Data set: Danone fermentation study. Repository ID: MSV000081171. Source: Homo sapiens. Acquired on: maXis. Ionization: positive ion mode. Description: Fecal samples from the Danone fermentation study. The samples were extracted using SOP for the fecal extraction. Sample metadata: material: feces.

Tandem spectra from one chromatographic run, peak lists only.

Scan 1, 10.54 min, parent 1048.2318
- 87.0427|2
- 621.4136|2
- 679.4559|2
- 737.5046|3
- 795.5344|2
- 853.5884|2
- 969.6727|2
- 1044.2196|2
- 1044.7275|5
- 1045.2457|11
- 1045.7526|9
- 1046.2571|9
- 1046.7074|20
- 1048.2324|100

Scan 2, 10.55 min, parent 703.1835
- 117.0909|66
- 157.1227|45
- 215.1452|48
- 305.8712|62
- 365.1365|100
- 409.2686|50
- 438.2883|47
- 447.2914|90
- 467.3114|75
- 505.3319|55
- 525.3495|56
- 563.3763|48
- 621.4182|67
- 679.4642|75

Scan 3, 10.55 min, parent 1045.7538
- 87.0446|17
- 389.2408|11
- 447.2975|12
- 505.3344|12
- 679.4667|22
- 737.4984|18
- 738.5131|10
- 795.5374|13
- 853.5726|12
- 912.6387|14
- 1024.2147|10
- 1027.6934|10
- 1044.2245|42
- 1045.7526|100

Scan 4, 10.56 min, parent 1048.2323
- 87.0438|3
- 621.4227|2
- 679.4645|2
- 737.5128|2
- 795.5440|4
- 796.5476|2
- 853.5897|2
- 911.6264|2
- 1044.7266|3
- 1045.2445|12
- 1045.7543|11
- 1046.2539|10
- 1046.7068|18
- 1048.2329|100

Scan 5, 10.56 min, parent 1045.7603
- 87.0430|43
- 233.1741|17
- 505.3384|25
- 563.3666|26
- 621.4193|16
- 679.4647|28
- 737.5131|18
- 795.5438|44
- 853.5632|22
- 853.5988|24
- 911.6254|32
- 969.6699|21
- 1044.2267|35
- 1045.7501|100

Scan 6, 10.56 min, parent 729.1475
- 685.4373|100
- 686.4415|39
- 706.1501|83
- 706.4859|61
- 706.8188|56
- 707.1571|33
- 707.4879|14
- 725.4918|15
- 725.5907|33
- 725.8394|17
- 726.5947|27
- 727.4609|18
- 727.4932|19
- 727.5428|10

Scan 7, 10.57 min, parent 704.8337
- 117.0914|61
- 157.1221|31
- 305.8723|35
- 365.1365|100
- 409.2682|33
- 438.2910|54
- 447.2942|67
- 467.3082|47
- 496.3291|51
- 505.3330|40
- 563.3764|34
- 621.4174|63
- 679.4580|62
- 704.8317|91

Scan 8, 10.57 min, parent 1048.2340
- 389.2536|2
- 563.3713|2
- 621.4198|2
- 679.4574|2
- 737.5045|3
- 795.5413|2
- 911.6379|2
- 1044.2407|2
- 1044.7440|2
- 1045.2550|8
- 1045.7560|11
- 1046.2587|7
- 1046.7051|10
- 1048.2339|100

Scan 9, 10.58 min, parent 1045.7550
- 87.0432|25
- 117.0902|21
- 157.1247|22
- 505.3337|29
- 563.3759|22
- 621.4195|24
- 622.4213|21
- 737.5042|27
- 795.5484|32
- 796.5582|24
- 853.5842|31
- 969.6716|26
- 1044.2245|32
- 1045.7545|100

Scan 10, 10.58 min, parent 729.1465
- 685.4375|70
- 686.4394|52
- 687.4429|12
- 706.1498|63
- 706.4874|100
- 706.8206|61
- 707.1573|40
- 707.4875|25
- 725.4918|17
- 725.5936|49
- 725.8323|17
- 726.4886|8
- 726.5943|31
- 727.4691|36

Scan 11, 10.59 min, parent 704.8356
- 99.0805|26
- 117.0908|36
- 247.8293|25
- 305.8749|28
- 325.2197|32
- 365.1360|60
- 409.2673|25
- 438.2882|24
- 447.2926|25
- 496.3326|26
- 505.3344|25
- 621.4202|26
- 679.4639|33
- 704.8369|100

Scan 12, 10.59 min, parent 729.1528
- 685.4348|75
- 686.4423|50
- 687.4521|14
- 706.1516|100
- 706.4880|87
- 706.8220|68
- 707.1604|20
- 725.1478|14
- 725.4860|22
- 725.5897|42
- 725.8350|18
- 726.5916|27
- 727.4756|50
- 727.5983|12

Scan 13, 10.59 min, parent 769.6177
- 81.0325|4
- 277.1878|4
- 337.1038|4
- 409.2724|4
- 706.1443|4
- 706.4738|4
- 744.8670|4
- 766.2613|11
- 766.4963|7
- 766.6279|4
- 766.7671|6
- 767.0118|10
- 767.5926|4
- 769.6192|100

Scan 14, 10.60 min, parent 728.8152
- 685.4411|94
- 686.4406|51
- 706.1529|100
- 706.4904|76
- 706.8252|95
- 707.1555|43
- 707.4865|17
- 725.1438|26
- 725.4968|47
- 725.5961|63
- 725.8336|22
- 726.1559|25
- 726.5118|16
- 726.5948|38

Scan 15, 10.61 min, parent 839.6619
- 87.0443|6
- 310.2803|4
- 682.6385|8
- 706.4848|3
- 706.8260|4
- 835.7131|7
- 835.7939|3
- 836.0591|5
- 836.5696|10
- 836.6481|6
- 836.7006|4
- 837.6006|8
- 837.6469|3
- 839.6612|100

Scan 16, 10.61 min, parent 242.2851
- 85.1016|12
- 104.0096|3
- 116.1301|6
- 179.9898|3
- 240.0623|3
- 242.2857|100

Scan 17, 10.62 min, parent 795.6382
- 117.0916|8
- 175.1282|7
- 233.1754|8
- 305.8669|8
- 313.1996|7
- 438.2890|8
- 438.7956|8
- 467.3052|8
- 554.3747|11
- 612.4242|7
- 792.0345|7
- 792.5270|8
- 793.4999|47
- 795.6344|100

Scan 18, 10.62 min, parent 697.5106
- 99.0794|74
- 117.0907|100
- 175.1322|49
- 186.1259|58
- 267.1792|50
- 305.8714|50
- 389.2523|64
- 409.2671|52
- 438.2882|84
- 467.3088|49
- 496.3318|60
- 496.8298|53
- 505.3351|78
- 554.3717|55

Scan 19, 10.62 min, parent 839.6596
- 309.2826|6
- 310.3003|6
- 664.6232|6
- 682.6395|5
- 706.4890|5
- 821.5440|4
- 835.6599|4
- 835.7024|3
- 836.0425|4
- 836.5678|7
- 837.5675|5
- 837.6373|6
- 837.7026|3
- 839.6577|100

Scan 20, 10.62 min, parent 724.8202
- 87.0447|13
- 233.1755|12
- 365.1439|10
- 685.4367|100
- 686.4398|37
- 706.1487|86
- 706.4886|75
- 706.8232|53
- 707.1573|9
- 721.5040|32
- 722.4874|10
- 722.5119|13
- 723.1843|16
- 724.8215|49

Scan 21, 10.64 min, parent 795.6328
- 99.0802|10
- 157.1250|7
- 247.8275|9
- 389.2553|10
- 409.2755|13
- 438.2919|9
- 438.8020|7
- 447.2955|12
- 583.3911|7
- 792.0488|11
- 792.5303|9
- 793.0279|8
- 793.4924|45
- 795.6339|100

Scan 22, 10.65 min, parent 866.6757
- 337.1142|3
- 500.3191|6
- 706.1502|5
- 818.5646|3
- 861.2538|4
- 862.2546|11
- 862.5970|6
- 863.2502|3
- 863.5743|8
- 863.6539|5
- 864.6039|5
- 864.7031|7
- 865.1065|3
- 866.6717|100

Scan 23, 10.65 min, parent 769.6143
- 101.0719|4
- 283.2620|4
- 516.8654|2
- 706.4878|3
- 706.8112|2
- 765.4871|2
- 765.5839|4
- 766.0035|2
- 766.5423|5
- 766.6754|3
- 766.7535|7
- 767.0513|3
- 767.5959|3
- 769.6187|100

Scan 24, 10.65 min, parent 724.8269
- 87.0450|20
- 283.2672|11
- 685.4404|65
- 686.4373|29
- 687.4481|12
- 706.1570|50
- 706.4837|70
- 706.8232|45
- 707.1635|19
- 721.4996|12
- 721.9834|9
- 722.4922|19
- 722.7437|9
- 724.8269|100

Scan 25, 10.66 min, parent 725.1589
- 87.0445|7
- 685.4370|41
- 686.4360|15
- 706.1574|42
- 706.4886|56
- 706.8225|33
- 707.1636|13
- 707.4846|7
- 721.5170|9
- 721.9774|8
- 722.2334|10
- 723.1703|11
- 723.5055|30
- 725.1588|100

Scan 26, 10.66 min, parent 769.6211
- 101.0690|5
- 197.1192|3
- 337.1033|3
- 702.5955|4
- 703.6033|4
- 706.4882|4
- 765.6710|3
- 766.0198|3
- 766.5270|3
- 766.6043|3
- 767.4948|3
- 767.5533|3
- 767.8693|3
- 769.6182|100

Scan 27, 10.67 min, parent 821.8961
- 87.0441|14
- 561.3551|8
- 706.1559|10
- 706.4913|11
- 802.8948|17
- 803.2278|23
- 818.2217|12
- 818.5715|15
- 818.8899|10
- 819.2587|14
- 819.5964|22
- 819.9081|19
- 820.2421|59
- 821.8873|100

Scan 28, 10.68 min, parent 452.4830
- 187.0342|5
- 200.1909|5
- 226.9590|5
- 228.2452|4
- 229.2348|5
- 243.2819|4
- 285.0399|3
- 352.3625|5
- 366.1637|5
- 369.1713|4
- 407.2176|4
- 412.4078|5
- 424.9447|5
- 452.4864|100

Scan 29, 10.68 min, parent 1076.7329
- 87.0437|9
- 563.3907|7
- 989.6569|7
- 1047.7383|19
- 1048.2378|34
- 1048.7454|16
- 1049.2648|9
- 1052.7119|11
- 1073.2213|11
- 1073.7458|23
- 1074.2690|19
- 1074.7761|11
- 1075.2290|8
- 1076.7421|100

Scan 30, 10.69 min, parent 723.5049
- 87.0435|50
- 229.1429|18
- 283.2622|34
- 505.3386|14
- 685.4388|100
- 686.4358|32
- 706.1604|27
- 706.4954|18
- 720.4896|17
- 720.5826|14
- 721.1694|16
- 721.5006|22
- 721.8464|26
- 723.5040|50

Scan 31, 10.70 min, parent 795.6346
- 389.2503|5
- 409.2689|8
- 438.2917|5
- 467.3156|6
- 467.8158|5
- 505.3347|4
- 554.8754|4
- 791.5179|7
- 791.9869|4
- 792.0340|6
- 792.5284|5
- 793.0607|4
- 793.4915|24
- 795.6353|100

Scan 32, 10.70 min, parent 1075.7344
- 87.0451|6
- 145.0858|4
- 706.1658|3
- 706.8469|3
- 1047.7162|8
- 1048.2555|5
- 1048.7390|7
- 1052.7345|3
- 1053.2242|10
- 1053.7097|3
- 1073.0840|4
- 1073.2599|22
- 1073.7584|22
- 1075.7305|100

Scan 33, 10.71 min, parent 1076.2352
- 81.0323|8
- 87.0453|10
- 157.1016|5
- 564.3857|4
- 907.0452|4
- 1047.2122|5
- 1047.7433|5
- 1048.2289|8
- 1048.7148|5
- 1053.7216|4
- 1073.2852|8
- 1073.7555|22
- 1074.2780|15
- 1076.2345|100

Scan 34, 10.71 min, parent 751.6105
- 706.1681|6
- 706.4876|11
- 707.1548|7
- 725.1669|10
- 725.4911|7
- 726.1686|5
- 747.8709|7
- 748.5054|18
- 748.8524|5
- 749.0146|6
- 749.5052|18
- 749.5956|7
- 749.8447|12
- 751.6070|100

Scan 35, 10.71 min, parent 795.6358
- 101.0947|4
- 117.0917|5
- 215.1482|4
- 233.1747|6
- 389.2544|5
- 467.8103|4
- 503.3221|3
- 689.4510|3
- 737.5081|6
- 792.0284|4
- 792.5457|5
- 793.4949|27
- 793.5949|6
- 795.6347|100

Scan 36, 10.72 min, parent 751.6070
- 706.1545|7
- 725.1501|17
- 725.4962|11
- 725.8176|16
- 726.1705|8
- 726.5009|7
- 748.1969|8
- 748.4930|13
- 748.5408|8
- 748.8410|6
- 749.0271|13
- 749.5090|17
- 749.8404|14
- 751.6088|100

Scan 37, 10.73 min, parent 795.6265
- 99.0813|6
- 286.8603|6
- 325.2230|6
- 409.2661|5
- 438.2885|5
- 467.3124|7
- 496.8425|6
- 583.3949|6
- 612.4158|6
- 737.5188|5
- 747.5001|6
- 792.0323|10
- 793.4984|32
- 795.6346|100

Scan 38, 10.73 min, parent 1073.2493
- 87.0462|82
- 175.1387|31
- 200.1339|30
- 203.1302|26
- 233.1772|23
- 337.1029|26
- 619.4077|30
- 706.6633|24
- 1052.7231|48
- 1053.2223|49
- 1069.7749|24
- 1070.2279|24
- 1070.7467|25
- 1073.2535|100

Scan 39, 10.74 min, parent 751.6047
- 87.0417|8
- 706.4886|8
- 706.8060|8
- 725.1531|14
- 725.4982|15
- 725.8306|15
- 726.1824|11
- 726.5104|10
- 748.5036|15
- 749.5112|15
- 749.6013|11
- 749.6739|7
- 749.8453|18
- 751.6092|100

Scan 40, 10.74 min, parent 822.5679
- 87.0449|21
- 787.0356|14
- 802.8847|18
- 803.2334|23
- 803.5535|10
- 803.9051|17
- 806.5527|13
- 818.5575|17
- 819.5943|25
- 819.9023|40
- 820.2357|35
- 820.5728|74
- 820.9178|33
- 822.5630|100

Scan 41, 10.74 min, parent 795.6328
- 81.0309|6
- 101.0982|6
- 175.1308|8
- 438.2906|11
- 525.3505|9
- 583.8977|7
- 612.4155|6
- 737.5007|7
- 791.5350|6
- 792.0284|15
- 792.2737|8
- 793.4966|54
- 793.6306|7
- 795.6354|100

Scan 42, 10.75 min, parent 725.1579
- 87.0448|13
- 157.1234|5
- 233.1765|5
- 258.1705|5
- 505.3362|5
- 685.4379|24
- 686.4401|11
- 706.1526|8
- 706.4839|7
- 706.8285|9
- 722.4812|6
- 723.1694|15
- 723.4985|22
- 725.1562|100

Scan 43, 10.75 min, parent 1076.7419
- 87.0467|6
- 233.1861|3
- 679.4716|3
- 796.5489|4
- 906.6136|3
- 1047.7367|3
- 1052.7310|11
- 1053.2285|4
- 1053.7346|3
- 1073.2521|9
- 1073.7535|12
- 1074.2792|11
- 1074.7711|11
- 1076.7437|100

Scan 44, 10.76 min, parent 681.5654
- 337.1066|46
- 338.1077|10
- 365.1364|100
- 366.1422|28
- 367.1407|4
- 678.4126|5
- 679.4551|4
- 681.5653|24

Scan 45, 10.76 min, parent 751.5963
- 503.3055|32
- 706.8266|33
- 725.1475|77
- 725.4855|88
- 725.8378|69
- 726.1661|100
- 733.9984|31
- 747.4916|30
- 747.5981|30
- 748.0247|40
- 748.5133|62
- 749.0262|49
- 749.5012|84
- 749.8456|76

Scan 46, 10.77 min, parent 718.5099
- 87.0461|57
- 117.0919|49
- 175.1344|33
- 229.1530|28
- 283.2673|37
- 325.2213|36
- 394.2466|23
- 447.2988|27
- 563.3793|25
- 679.4666|21
- 715.4907|100
- 715.8175|73
- 716.1530|49
- 716.4847|37

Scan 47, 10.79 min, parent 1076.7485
- 87.0450|5
- 475.2888|2
- 853.5901|2
- 911.6199|3
- 1047.7308|3
- 1052.7421|2
- 1073.2532|10
- 1073.3201|3
- 1073.7517|6
- 1074.1898|2
- 1074.2555|11
- 1074.7672|8
- 1075.0814|3
- 1076.7455|100

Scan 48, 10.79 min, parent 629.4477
- 135.1128|8
- 225.0568|8
- 229.0122|10
- 233.0763|100
- 301.1754|8
- 306.2164|11
- 309.2312|9
- 380.7366|8
- 445.9401|7
- 522.0018|10
- 626.2952|8
- 626.4175|22
- 627.4991|8
- 629.4545|85

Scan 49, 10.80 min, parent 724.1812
- 87.0444|43
- 117.0898|47
- 175.1344|44
- 186.1234|35
- 302.2089|38
- 305.8740|41
- 325.2210|44
- 409.2691|45
- 496.3273|38
- 621.4141|39
- 679.4600|45
- 685.4442|96
- 686.4428|36
- 724.1793|100

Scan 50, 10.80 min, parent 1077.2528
- 87.0428|5
- 117.0900|3
- 679.4664|5
- 795.5492|4
- 1048.2207|3
- 1073.2394|7
- 1073.7463|9
- 1074.2673|16
- 1074.7892|16
- 1075.1471|3
- 1075.2485|5
- 1075.2985|6
- 1075.7323|52
- 1077.2527|100

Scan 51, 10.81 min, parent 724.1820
- 87.0434|45
- 117.0893|56
- 175.1315|27
- 247.8335|26
- 267.1761|40
- 291.2174|31
- 389.2504|35
- 447.2953|33
- 505.3362|32
- 563.3745|27
- 679.4608|28
- 685.4353|92
- 686.4313|40
- 724.1818|100

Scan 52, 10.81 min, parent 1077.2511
- 81.0318|2
- 87.0440|3
- 563.3724|4
- 621.4195|3
- 969.6765|3
- 1047.7227|2
- 1053.2433|2
- 1073.2473|8
- 1073.7570|6
- 1074.2751|16
- 1074.7766|14
- 1075.2731|10
- 1075.7253|34
- 1077.2528|100

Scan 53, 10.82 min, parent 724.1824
- 81.0314|31
- 99.0814|38
- 117.0909|32
- 215.1433|29
- 267.1783|43
- 325.2161|36
- 409.2648|29
- 447.2924|28
- 467.3134|31
- 496.3285|32
- 621.4184|31
- 679.4598|31
- 685.4362|51
- 724.1768|100

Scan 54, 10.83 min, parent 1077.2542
- 175.1352|2
- 563.3826|2
- 737.5003|3
- 795.5490|3
- 853.5855|3
- 1073.2540|4
- 1073.7583|5
- 1074.2684|11
- 1074.7743|14
- 1075.2715|10
- 1075.4335|2
- 1075.5557|2
- 1075.7238|28
- 1077.2540|100

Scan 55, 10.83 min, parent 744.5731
- 309.2816|18
- 676.5129|6
- 676.5846|100
- 677.5886|44
- 678.5857|8
- 724.8231|6
- 725.1450|6
- 725.4990|27
- 725.8334|37
- 726.1728|19
- 726.5027|10
- 740.5068|6
- 741.5636|7
- 742.5184|6

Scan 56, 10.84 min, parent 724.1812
- 99.0804|15
- 117.0911|28
- 175.1309|24
- 244.1658|20
- 247.8321|17
- 267.1789|20
- 305.8755|26
- 325.2202|20
- 447.2928|20
- 467.3098|17
- 679.4620|22
- 685.4412|37
- 718.8403|14
- 724.1809|100

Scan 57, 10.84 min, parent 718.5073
- 81.0309|94
- 87.0445|76
- 99.0813|90
- 117.0894|90
- 247.8324|74
- 267.1752|70
- 438.2910|100
- 447.3011|64
- 467.3098|86
- 496.3345|77
- 505.3360|70
- 525.3531|64
- 563.3776|63
- 621.4144|61

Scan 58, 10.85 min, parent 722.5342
- 99.0812|70
- 117.0893|81
- 175.1338|69
- 215.1451|71
- 389.2526|84
- 409.2721|74
- 438.2870|84
- 438.7871|80
- 447.2898|72
- 467.3079|80
- 563.3787|81
- 621.4155|67
- 679.4592|69
- 685.4383|100

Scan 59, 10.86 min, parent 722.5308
- 99.0789|74
- 117.0922|46
- 175.1319|52
- 302.2092|50
- 305.8723|51
- 325.2208|56
- 389.2546|63
- 438.2898|50
- 447.2950|76
- 467.3189|52
- 496.3334|52
- 505.3362|63
- 621.4164|63
- 679.4570|100

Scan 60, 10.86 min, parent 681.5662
- 337.0646|5
- 337.1051|42
- 338.1070|10
- 365.1348|100
- 366.1390|22
- 367.1364|4
- 495.2655|4
- 678.4158|5
- 679.4669|6
- 681.5659|38

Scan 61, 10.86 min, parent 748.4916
- 309.2823|14
- 676.5826|21
- 677.5859|26
- 725.5013|79
- 725.8336|100
- 726.1636|53
- 726.5049|18
- 726.8478|12
- 744.5033|23
- 744.8328|28
- 745.1754|24
- 745.5671|8
- 746.1728|8
- 746.6599|11

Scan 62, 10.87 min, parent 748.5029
- 676.5903|19
- 677.5947|19
- 678.5973|13
- 725.4983|100
- 725.8325|89
- 726.1715|83
- 726.4991|27
- 726.8455|16
- 744.4867|10
- 744.8471|26
- 745.1837|17
- 745.5209|16
- 745.8353|11
- 746.6281|11

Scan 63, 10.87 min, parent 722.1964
- 99.0798|70
- 117.0903|100
- 186.1248|53
- 380.2458|50
- 389.2502|68
- 409.2655|53
- 447.2973|72
- 467.3108|50
- 496.3302|60
- 505.3358|67
- 525.3557|68
- 563.3822|52
- 621.4156|53
- 685.4411|59

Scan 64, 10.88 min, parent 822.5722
- 725.5107|9
- 802.8825|11
- 818.2401|8
- 818.5710|24
- 818.9219|8
- 819.2498|13
- 819.5931|14
- 819.6457|8
- 819.8972|11
- 820.2461|30
- 820.5690|31
- 820.9262|12
- 821.0518|13
- 822.5666|100

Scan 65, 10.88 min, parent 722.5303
- 99.0801|64
- 117.0902|100
- 175.1333|62
- 186.1239|79
- 247.8335|57
- 267.1758|67
- 305.8733|55
- 325.2196|95
- 438.2896|90
- 447.2989|52
- 467.3114|66
- 496.3341|71
- 621.4194|59
- 679.4631|74

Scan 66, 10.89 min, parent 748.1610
- 676.5876|19
- 677.5891|20
- 725.5028|100
- 725.8338|94
- 726.1657|96
- 726.4956|34
- 744.1615|19
- 744.5229|14
- 744.8336|36
- 745.1689|20
- 745.5354|15
- 745.8303|10
- 745.8852|14
- 746.5889|11

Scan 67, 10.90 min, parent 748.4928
- 309.2765|8
- 725.5031|60
- 725.8334|100
- 726.1704|49
- 726.4982|48
- 726.8433|13
- 744.1749|7
- 744.4977|15
- 744.8357|25
- 745.1792|23
- 745.5184|24
- 746.4906|7
- 746.6722|7
- 748.4895|11

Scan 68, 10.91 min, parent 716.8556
- 99.0806|100
- 117.0930|95
- 175.1291|45
- 233.1736|54
- 267.1791|71
- 273.1886|45
- 305.8717|59
- 389.2523|73
- 438.2896|88
- 447.2895|46
- 467.3048|66
- 496.8274|45
- 554.3709|49
- 621.4218|49

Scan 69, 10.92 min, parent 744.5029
- 87.0446|12
- 117.0898|9
- 309.2790|18
- 725.5017|84
- 725.8339|65
- 726.1754|45
- 726.5025|25
- 740.4722|11
- 740.8392|17
- 741.1851|12
- 742.5071|26
- 742.5862|10
- 742.8471|16
- 744.5003|100

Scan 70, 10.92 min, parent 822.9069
- 87.0439|10
- 325.2213|8
- 526.2533|11
- 583.3976|8
- 725.8367|9
- 803.5615|8
- 819.9116|8
- 820.2412|12
- 820.5591|27
- 820.9141|15
- 821.0117|7
- 821.2405|15
- 821.2765|9
- 822.9029|100

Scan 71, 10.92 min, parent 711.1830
- 117.0920|14
- 166.1278|16
- 175.1337|18
- 215.1463|16
- 244.1660|11
- 365.1386|100
- 366.1384|71
- 563.3730|12
- 621.4219|17
- 707.4810|33
- 707.5848|88
- 708.4896|11
- 708.5881|69
- 709.5834|26

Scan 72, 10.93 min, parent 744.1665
- 87.0442|14
- 258.1665|8
- 725.5009|80
- 725.6932|9
- 725.8345|81
- 726.1692|54
- 726.5020|19
- 740.5208|18
- 740.5921|8
- 740.8416|13
- 741.1895|14
- 742.2052|8
- 742.5215|30
- 744.1695|100

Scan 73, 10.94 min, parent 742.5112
- 81.0319|32
- 87.0432|73
- 203.1307|30
- 337.1096|39
- 725.4996|100
- 725.8470|66
- 739.2585|29
- 739.5121|25
- 739.5951|41
- 740.1602|25
- 740.5206|37
- 740.6049|43
- 740.8531|54
- 742.5116|58

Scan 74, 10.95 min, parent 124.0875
- 84.0377|2
- 124.0865|100

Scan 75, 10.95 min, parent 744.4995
- 81.0297|7
- 87.0450|27
- 203.1317|5
- 725.5026|49
- 725.8329|63
- 726.1647|29
- 726.5010|20
- 727.1675|6
- 741.1900|7
- 741.4852|7
- 741.9944|5
- 742.5143|13
- 742.8511|21
- 744.5036|100

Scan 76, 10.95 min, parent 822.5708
- 99.0801|6
- 118.0959|4
- 615.5869|4
- 725.4750|4
- 726.1725|4
- 744.5086|4
- 815.2491|7
- 819.6001|5
- 819.8882|5
- 820.2271|13
- 820.5791|14
- 820.9118|14
- 821.0630|8
- 822.5698|100

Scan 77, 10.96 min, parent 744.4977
- 87.0444|10
- 117.0918|8
- 233.1735|7
- 725.5037|56
- 725.7612|6
- 725.8372|72
- 726.1707|50
- 726.5027|28
- 726.8270|10
- 740.5237|6
- 741.5218|7
- 742.5062|11
- 742.8434|29
- 744.4989|100

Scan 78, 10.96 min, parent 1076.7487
- 389.2570|2
- 563.3774|2
- 679.4627|4
- 725.8290|2
- 737.4991|4
- 853.5887|2
- 854.5878|2
- 911.6113|2
- 969.6711|3
- 1027.7095|1
- 1073.2655|2
- 1074.2800|8
- 1074.7817|13
- 1076.7488|100

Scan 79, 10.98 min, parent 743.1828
- 81.0317|27
- 87.0444|24
- 283.2044|12
- 725.4953|60
- 725.8345|100
- 726.1686|21
- 739.5088|20
- 739.8328|17
- 740.1697|18
- 740.5079|14
- 740.8478|20
- 741.1909|20
- 741.4958|12
- 743.1852|59

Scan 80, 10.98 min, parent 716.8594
- 99.0796|70
- 117.0909|68
- 247.8271|77
- 267.1776|57
- 305.8725|100
- 380.2486|59
- 389.2510|72
- 409.2760|65
- 438.2877|61
- 438.7884|48
- 447.2955|63
- 467.3123|82
- 525.8587|62
- 679.4667|51

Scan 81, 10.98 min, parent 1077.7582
- 389.2504|3
- 563.3858|4
- 621.4183|4
- 737.5096|3
- 795.5359|3
- 796.5594|3
- 853.5786|4
- 911.6262|4
- 1074.2710|16
- 1074.7808|18
- 1075.2805|11
- 1075.7727|9
- 1076.2423|8
- 1077.7563|100

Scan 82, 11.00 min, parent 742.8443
- 87.0427|36
- 186.1252|18
- 233.1790|17
- 342.1923|19
- 725.5040|100
- 725.8311|45
- 726.1689|30
- 739.0083|31
- 740.1699|24
- 740.5133|28
- 740.5793|19
- 741.1769|17
- 741.2614|19
- 742.8380|78

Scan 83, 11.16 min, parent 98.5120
- 74.9474|5
- 86.0061|9
- 86.8891|7
- 87.0043|100
- 88.0234|12
- 88.9518|4
- 90.9493|13
- 96.0085|90
- 97.0093|26

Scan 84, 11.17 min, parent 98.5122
- 78.0003|8
- 87.0043|100
- 88.0027|15
- 95.9081|3
- 96.0099|77
- 96.1009|3
- 97.0097|8

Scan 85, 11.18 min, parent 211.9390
- 89.0622|7
- 95.9623|7
- 105.0331|26
- 143.9974|9
- 149.0613|59
- 162.8993|7
- 170.9115|26
- 179.0044|10
- 180.9114|15
- 188.9251|43
- 193.9276|20
- 197.0164|7
- 208.9328|9
- 211.9413|100

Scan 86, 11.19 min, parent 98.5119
- 80.9731|6
- 86.0087|5
- 87.0047|96
- 88.9535|5
- 90.9484|5
- 93.0028|6
- 94.9811|7
- 95.0125|17
- 96.0101|100
- 97.0093|45

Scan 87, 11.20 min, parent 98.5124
- 74.9531|3
- 76.9952|6
- 78.0012|4
- 80.9729|8
- 86.0086|5
- 86.9768|3
- 87.0035|100
- 87.0927|4
- 88.0078|4
- 90.9477|10
- 95.0119|13
- 96.0101|71
- 97.0086|12

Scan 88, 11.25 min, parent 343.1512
- 81.0354|4
- 89.0967|5
- 105.0342|38
- 106.0334|4
- 118.9225|4
- 163.0757|100
- 164.0768|12
- 246.8868|4
- 285.8794|5
- 290.8864|6
- 296.8751|4
- 299.3641|8
- 314.8680|4
- 318.8462|5

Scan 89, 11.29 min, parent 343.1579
- 105.0338|25
- 163.0749|100
- 164.0776|12
- 244.8565|4
- 281.8923|3
- 283.0218|3
- 287.8694|5
- 289.8634|3
- 290.3612|3
- 303.8859|4
- 304.8004|4
- 305.3430|3
- 327.3996|3
- 330.9144|3

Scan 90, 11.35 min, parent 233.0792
- 86.9950|6
- 105.0342|9
- 118.9350|4
- 172.9521|4
- 188.9223|14
- 195.0837|5
- 199.9435|5
- 210.0671|5
- 210.9397|10
- 211.9373|18
- 215.0246|13
- 221.9290|5
- 225.9328|5
- 233.0782|100

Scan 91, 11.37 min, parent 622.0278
- 234.8935|10
- 284.8712|13
- 353.9528|9
- 383.7585|10
- 420.7987|12
- 474.7952|9
- 476.5456|9
- 500.3237|10
- 514.8736|10
- 519.6985|10
- 540.0171|14
- 550.2140|10
- 565.5043|13
- 622.0280|100
